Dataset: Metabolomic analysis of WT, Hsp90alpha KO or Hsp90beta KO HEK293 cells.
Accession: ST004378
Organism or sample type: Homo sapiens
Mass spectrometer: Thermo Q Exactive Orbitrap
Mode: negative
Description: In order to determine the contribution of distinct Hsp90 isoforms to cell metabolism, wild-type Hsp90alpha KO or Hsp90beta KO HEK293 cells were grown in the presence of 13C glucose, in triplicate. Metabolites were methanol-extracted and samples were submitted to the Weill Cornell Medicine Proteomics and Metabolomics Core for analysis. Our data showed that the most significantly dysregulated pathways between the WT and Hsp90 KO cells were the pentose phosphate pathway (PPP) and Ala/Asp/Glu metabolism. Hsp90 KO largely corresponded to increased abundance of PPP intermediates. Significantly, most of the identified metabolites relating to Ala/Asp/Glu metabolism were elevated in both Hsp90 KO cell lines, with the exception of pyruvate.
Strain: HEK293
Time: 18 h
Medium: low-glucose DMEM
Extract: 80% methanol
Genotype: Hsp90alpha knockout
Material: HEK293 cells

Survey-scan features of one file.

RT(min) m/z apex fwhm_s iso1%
15.63 271.081 4.4e5 27 8
15.63 391.040 9.6e4 25 -
15.63 156.078 5.6e4 23 -
15.63 211.078 5.1e4 19 -
15.63 119.039 4.9e4 27 -
15.63 191.029 4.8e4 8 -
15.63 162.893 3.7e4 33 -
15.63 519.121 3.7e4 24 -
15.65 231.063 1.1e5 27 -
15.65 347.216 1.0e5 18 -
15.65 113.061 4.7e4 260 -
15.65 467.175 3.8e4 13 -
15.65 305.069 3.6e4 16 -
15.67 131.083 4.0e5 24 -
15.67 255.108 4.0e5 27 10
15.67 209.081 1.3e5 24 -
15.67 329.040 3.8e4 22 -
15.69 293.063 2.5e5 27 -
15.69 122.025 1.9e5 24 -
15.69 174.102 1.0e5 22 -
15.69 445.193 7.4e4 15 -
15.69 369.198 6.7e4 16 -
15.69 383.193 4.2e4 15 -
15.69 233.060 3.8e4 24 -
15.73 130.061 9.4e4 17 -
15.73 543.170 3.4e4 16 -
15.76 337.111 6.9e4 19 -
15.76 375.066 5.5e4 32 -
15.76 404.131 4.5e4 18 -
15.76 413.022 3.3e4 23 -
15.78 390.116 6.1e4 22 -
15.84 168.043 3.5e4 39 -
15.84 192.042 3.4e4 116 -
15.86 289.010 2.9e5 15 19
15.86 584.047 2.0e5 14 -
15.86 402.995 1.9e5 18 -
15.86 294.528 1.4e5 14 -
15.86 601.012 1.1e5 18 -
15.86 589.063 1.0e5 17 -
15.86 408.012 9.6e4 17 -
15.86 175.025 8.6e4 19 -
15.86 181.045 7.4e4 19 -
15.86 293.023 4.3e4 15 -
15.88 588.060 1.0e5 15 -
15.88 582.040 9.9e4 13 45
15.88 607.032 7.7e4 17 -
15.88 612.051 5.1e4 14 -
15.88 293.525 3.5e4 10 -
15.90 113.024 2.0e5 425 -
15.90 292.020 2.0e5 18 19
15.90 122.025 1.8e5 13 -
15.90 118.041 8.9e4 23 -
15.90 126.905 7.6e4 264 -
15.90 291.518 5.4e4 15 -
15.93 187.120 4.9e4 19 -
15.93 698.996 3.9e4 14 -
15.95 376.100 6.4e4 15 -
15.99 126.056 9.2e4 91 -
16.01 206.040 4.5e4 19 -
16.03 204.034 4.0e5 21 -
16.03 367.982 3.8e4 16 -
16.05 171.078 5.8e4 161 -
16.05 270.005 5.7e4 22 -
16.10 233.030 3.0e5 16 12
16.10 145.014 1.5e5 20 -
16.10 236.040 1.3e5 14 -
16.10 130.061 1.0e5 7 -
16.10 403.558 5.3e4 16 -
16.10 393.961 4.1e4 60 -
16.12 362.084 3.4e4 12 -
16.19 130.042 1.2e5 104 -
16.19 175.036 4.8e4 14 -
16.21 196.895 2.4e5 87 -
16.23 216.928 3.9e5 74 -
16.23 174.947 8.5e4 79 -
16.23 197.895 3.4e4 30 -
16.23 412.882 3.3e4 34 -
16.27 171.030 8.5e4 26 -
16.27 246.062 3.6e4 24 -
16.32 173.037 3.9e4 22 -
16.34 119.039 4.2e4 29 -
16.36 155.002 3.9e5 20 -
16.36 328.925 3.4e4 60 -
16.38 336.887 9.2e4 59 -
16.41 130.061 1.0e5 20 -
16.41 358.988 6.5e4 32 -
16.43 154.928 1.8e5 81 -
16.43 135.030 4.2e4 107 -
16.45 352.968 6.5e4 29 -
16.45 274.887 5.0e4 54 -
16.47 156.925 6.2e4 62 -
16.47 169.098 3.2e4 91 -
16.54 119.039 4.3e4 63 -
16.54 358.941 3.3e4 63 -
16.56 254.959 6.1e4 82 -
16.56 328.059 4.8e4 87 -
16.58 473.038 4.5e4 11 -
16.58 236.016 4.4e4 15 -
16.60 164.957 4.6e4 55 -
16.62 270.102 1.2e5 251 -
16.62 394.907 3.9e4 54 -
16.65 114.934 1.0e5 64 -
16.67 198.959 7.3e4 90 -
16.67 125.044 4.5e4 165 -
16.69 380.935 4.9e4 42 -
16.71 143.991 5.0e4 45 -
16.71 238.910 4.3e4 55 -
16.73 282.958 2.0e5 46 -
16.73 364.961 9.6e4 34 -
16.73 236.887 5.9e4 31 -
16.73 181.947 5.6e4 64 -
16.76 91.031 4.1e4 98 -
16.76 322.973 3.3e4 54 -
16.78 236.931 6.3e4 55 -
16.78 118.927 6.1e4 35 -
16.80 256.991 8.8e4 108 -
16.80 320.913 5.3e4 45 -
16.80 200.955 4.0e4 56 -
16.82 298.932 1.6e5 60 -
16.84 258.913 5.0e4 49 -
16.84 342.979 3.9e4 50 -
16.84 97.029 3.7e4 242 -
16.87 117.929 2.2e5 65 -
16.87 195.906 8.6e4 34 -
16.89 163.025 6.1e4 180 -
16.89 272.883 4.9e4 24 -
16.89 197.895 3.7e4 43 -
16.89 178.051 3.6e4 175 -
16.93 130.061 1.2e5 40 -
16.95 87.020 2.3e5 417 -
16.95 222.028 8.0e4 121 -
16.95 165.050 3.4e4 57 -
16.95 274.872 3.2e4 19 -
16.97 134.895 4.5e5 48 -
16.97 136.892 1.3e5 51 -
16.97 216.854 1.1e5 23 -
16.97 559.983 6.7e4 22 -
16.97 537.999 6.1e4 22 -
16.97 162.983 4.1e4 166 -
16.97 111.045 3.3e4 112 -
17.00 151.051 1.0e5 296 -
17.00 140.024 3.3e4 116 -
17.02 364.026 2.5e5 20 16
17.02 343.048 2.1e5 18 -
17.02 83.025 1.5e5 311 -
17.02 344.050 1.0e5 16 -
17.02 145.087 7.9e4 307 -
17.02 761.104 6.6e4 13 -
17.02 463.979 5.8e4 20 -
17.02 216.051 4.5e4 14 -
17.02 144.075 3.3e4 107 -
17.04 418.040 4.6e5 15 13
17.04 440.022 4.0e5 20 17
17.04 240.051 3.1e5 14 12
17.04 685.105 1.4e5 14 30
17.04 80.018 1.0e5 13 -
17.04 362.031 9.8e4 18 -
17.04 707.088 7.2e4 14 -
17.04 781.956 5.1e4 16 -
17.04 101.036 4.9e4 260 -
17.04 213.150 4.4e4 264 -
17.04 119.031 4.1e4 73 -
17.04 517.964 3.6e4 11 -
17.04 687.080 3.3e4 10 -
17.06 641.138 2.5e5 10 29
17.06 400.003 6.3e4 23 -
17.06 805.067 4.5e4 14 -
17.06 145.026 3.6e4 32 -
17.06 119.032 3.5e4 9 -
17.08 155.002 4.0e5 26 -
17.08 663.120 3.5e5 13 27
17.08 122.025 2.0e5 90 -
17.08 783.087 6.7e4 13 -
17.08 417.994 6.7e4 10 -
17.08 324.075 6.0e4 14 -
17.08 440.009 5.9e4 18 -
17.08 426.023 5.8e4 22 -
17.08 180.018 4.1e4 153 -
17.08 77.718 4.1e4 11 -
17.08 665.095 3.6e4 8 -
17.10 483.986 1.1e5 24 -
17.10 441.998 6.0e4 18 -
17.10 196.061 5.4e4 17 -
17.10 581.966 5.0e4 22 -
17.10 172.062 4.7e4 56 -
17.10 498.006 4.1e4 18 -
17.10 421.985 3.3e4 8 -
17.10 105.038 3.3e4 108 -
17.12 110.025 3.2e5 374 -
17.12 462.004 2.3e5 23 14
17.12 164.047 1.7e5 311 -
17.12 424.048 1.2e5 22 -
17.12 446.030 7.4e4 24 -
17.12 441.970 7.1e4 19 -
17.12 358.018 5.3e4 20 -
17.12 168.067 3.8e4 262 -
17.14 312.823 2.5e5 285 -
17.14 97.041 6.2e4 265 -
17.14 386.008 5.0e4 22 -
17.16 166.994 3.9e4 93 -
17.16 505.967 3.7e4 28 -
17.16 603.947 3.3e4 26 -
17.19 156.912 6.6e4 8 -
17.21 263.035 1.3e5 140 -
17.21 178.062 9.5e4 299 -
17.21 135.895 4.3e4 64 -
17.21 108.046 3.8e4 161 -
17.21 272.883 3.8e4 26 -
17.23 237.125 6.2e4 261 -
17.25 128.045 5.0e4 251 -
17.25 163.051 3.5e4 27 -
17.27 164.999 3.4e4 100 -
17.32 130.061 1.0e5 14 -
17.32 263.013 7.2e4 22 -
17.34 207.009 5.4e4 103 -
17.34 219.007 4.3e4 73 -
17.36 283.029 4.0e4 82 -
17.38 246.981 1.0e5 24 -
17.38 320.913 4.5e4 18 -
17.38 274.887 3.5e4 17 -
17.38 119.031 3.3e4 9 -
17.40 99.006 3.0e5 91 -
17.40 200.955 4.0e4 21 -
17.40 142.996 3.9e4 29 -
17.40 328.984 3.5e4 20 -
17.40 91.031 3.4e4 12 -
17.40 198.932 3.4e4 24 -
17.43 127.001 2.1e5 87 -
17.43 314.906 5.6e4 21 -
17.43 156.925 4.5e4 24 -
17.43 119.039 4.1e4 20 -
17.43 328.925 3.7e4 29 -
17.43 402.916 3.3e4 17 -
17.45 261.017 6.4e4 78 -
17.45 118.970 6.0e4 22 -
17.45 387.026 3.4e4 16 -
17.47 116.973 1.9e5 26 -
17.47 137.004 1.4e5 104 -
17.47 305.023 1.0e5 22 -
17.47 364.961 9.7e4 20 -
17.47 214.981 7.1e4 99 -
17.47 204.971 6.5e4 21 -
17.47 112.937 5.1e4 11 -
17.47 342.979 5.0e4 20 -
17.47 522.104 4.0e4 8 -
17.47 394.906 3.9e4 20 -
17.47 446.964 3.8e4 17 -
17.47 171.030 3.5e4 20 -
17.47 146.966 3.3e4 13 -
17.49 223.020 3.3e5 26 -
17.49 282.958 2.1e5 22 -
17.49 299.006 6.7e4 26 -
17.49 292.958 5.0e4 26 -
17.49 280.921 4.6e4 17 -
17.49 258.913 4.5e4 21 -
17.49 296.895 3.9e4 21 -
19.53 117.019 3.8e5 7 4
19.53 133.014 3.0e5 6 -
19.53 146.966 2.6e5 7 -
19.53 178.973 1.6e5 7 -
19.53 146.046 9.0e4 10 7
19.53 216.928 6.0e4 7 -
19.53 161.914 5.8e4 8 -
19.53 181.947 5.5e4 14 -
19.53 176.936 5.0e4 15 -
19.53 254.959 4.8e4 7 -
19.53 223.020 4.6e4 8 -
19.53 299.006 4.3e4 8 -
19.53 320.062 4.0e4 12 -
19.55 83.025 4.5e5 6 -
19.55 217.003 4.5e5 6 7
19.55 98.025 3.9e5 7 -
19.55 119.035 3.4e5 6 -
19.55 201.026 1.3e5 6 -
19.55 194.947 9.4e4 12 -
19.55 106.041 8.8e4 6 -
19.55 112.986 7.9e4 6 -
19.55 84.009 7.8e4 7 -
19.55 88.988 7.2e4 6 -
19.55 88.004 7.0e4 6 -
19.55 102.020 6.7e4 7 -
19.55 113.036 6.5e4 7 -
19.55 155.002 5.5e4 6 -
19.55 99.020 5.5e4 10 -
19.55 107.025 5.4e4 6 -
19.55 95.025 5.4e4 6 -
19.55 196.895 5.2e4 11 -
19.55 92.025 5.0e4 6 -
19.55 116.973 4.8e4 7 -
19.55 96.009 4.6e4 7 -
19.55 74.025 4.4e4 6 -
19.55 122.036 4.3e4 6 -
19.55 86.025 4.3e4 7 -
19.55 118.051 3.9e4 10 -
19.55 159.965 3.7e4 10 -
19.55 87.009 3.6e4 7 -
19.60 75.009 2.6e5 7 -
19.62 114.020 7.2e4 8 -
19.62 138.020 6.5e4 6 -
19.62 137.036 4.5e4 6 9
19.62 136.052 3.9e4 21 -
19.67 283.264 5.9e4 11 25
19.67 174.992 5.0e4 11 -
19.72 98.025 1.7e5 6 -
19.78 102.020 3.5e4 10 -
19.81 133.014 2.6e5 6 -
19.81 75.009 2.3e5 4 -
19.81 138.020 9.5e4 10 -
19.81 85.004 9.1e4 7 -
19.81 126.965 8.8e4 8 -
19.81 114.020 8.3e4 8 -
19.81 145.963 5.3e4 10 -
19.81 116.035 4.9e4 11 -
19.81 96.009 3.6e4 11 -
19.81 141.031 3.3e4 15 -
19.83 96.970 4.2e5 7 -
19.83 119.035 4.0e5 8 -
19.83 83.025 3.5e5 6 -
19.83 98.025 3.2e5 6 -
19.83 106.041 6.8e4 10 -
19.83 72.993 6.7e4 8 -
19.83 89.024 6.2e4 7 -
19.83 88.988 4.6e4 8 -
19.83 99.020 4.4e4 8 -
19.83 87.009 3.4e4 11 -
19.88 283.264 4.8e4 10 -
19.97 149.009 3.4e4 17 -
19.99 95.025 4.6e5 10 -
19.99 90.010 4.2e5 14 4
19.99 107.025 4.2e5 10 5
19.99 84.009 4.2e5 16 -
19.99 72.993 4.1e5 10 -
19.99 91.030 4.0e5 10 -
19.99 122.036 3.7e5 10 -
19.99 114.020 3.7e5 16 -
19.99 108.020 3.6e5 10 4
19.99 111.020 3.5e5 5 -
19.99 102.020 3.4e5 10 3
19.99 96.009 3.0e5 16 4
19.99 86.025 2.9e5 16 -
19.99 145.963 2.5e5 12 -
19.99 74.025 2.3e5 5 -
19.99 88.988 2.1e5 14 -
19.99 100.004 1.9e5 16 -
19.99 104.025 1.6e5 10 -
19.99 100.999 1.5e5 14 -
19.99 82.017 1.5e5 14 -
19.99 94.005 1.3e5 14 -
19.99 90.020 1.3e5 16 -
19.99 121.041 1.3e5 16 -
19.99 123.020 1.3e5 16 -
19.99 124.015 1.2e5 14 -
19.99 89.015 1.1e5 14 -
19.99 120.057 9.4e4 16 -
19.99 107.013 9.3e4 14 -
19.99 118.015 9.3e4 16 -
19.99 103.018 8.6e4 13 -
19.99 109.004 7.9e4 14 -
19.99 107.036 7.4e4 14 -
19.99 96.033 6.4e4 14 -
19.99 168.989 6.1e4 16 -
19.99 121.028 6.0e4 14 -
19.99 91.004 5.4e4 14 -
19.99 102.010 5.3e4 14 -
19.99 79.018 5.0e4 14 -
19.99 82.041 4.9e4 14 -
19.99 105.046 4.7e4 14 -
19.99 111.056 4.4e4 16 -
19.99 103.999 4.4e4 14 -
19.99 80.025 4.0e4 14 -
19.99 85.041 3.7e4 14 -
19.99 121.052 3.3e4 14 -
19.99 123.031 3.3e4 14 -
20.01 103.004 2.2e5 10 -
20.08 113.036 4.4e5 16 -
20.08 82.030 2.0e5 16 -
20.08 110.036 2.0e5 16 5
20.08 138.020 1.9e5 12 -
20.10 93.009 2.5e5 14 5
20.10 80.002 2.3e5 14 -
20.10 88.004 2.1e5 14 -
20.10 97.004 1.6e5 14 -
20.10 73.017 1.3e5 14 -
20.10 101.036 8.9e4 14 -
20.10 79.030 7.3e4 16 -
20.10 83.001 5.7e4 14 -
20.10 94.041 4.8e4 14 -
20.10 96.020 4.6e4 16 -
20.10 92.012 4.1e4 14 -
20.10 105.009 3.9e4 14 -
20.10 81.046 3.5e4 14 -
20.10 98.012 3.5e4 14 -
20.12 187.063 3.6e4 8 -
20.14 125.036 3.6e5 16 6
20.14 136.052 3.4e5 16 7
20.14 134.036 3.2e5 14 7
20.14 137.036 2.7e5 16 7
20.14 124.052 2.4e5 16 6
20.14 232.975 2.3e5 7 -
20.14 131.036 2.2e5 8 7
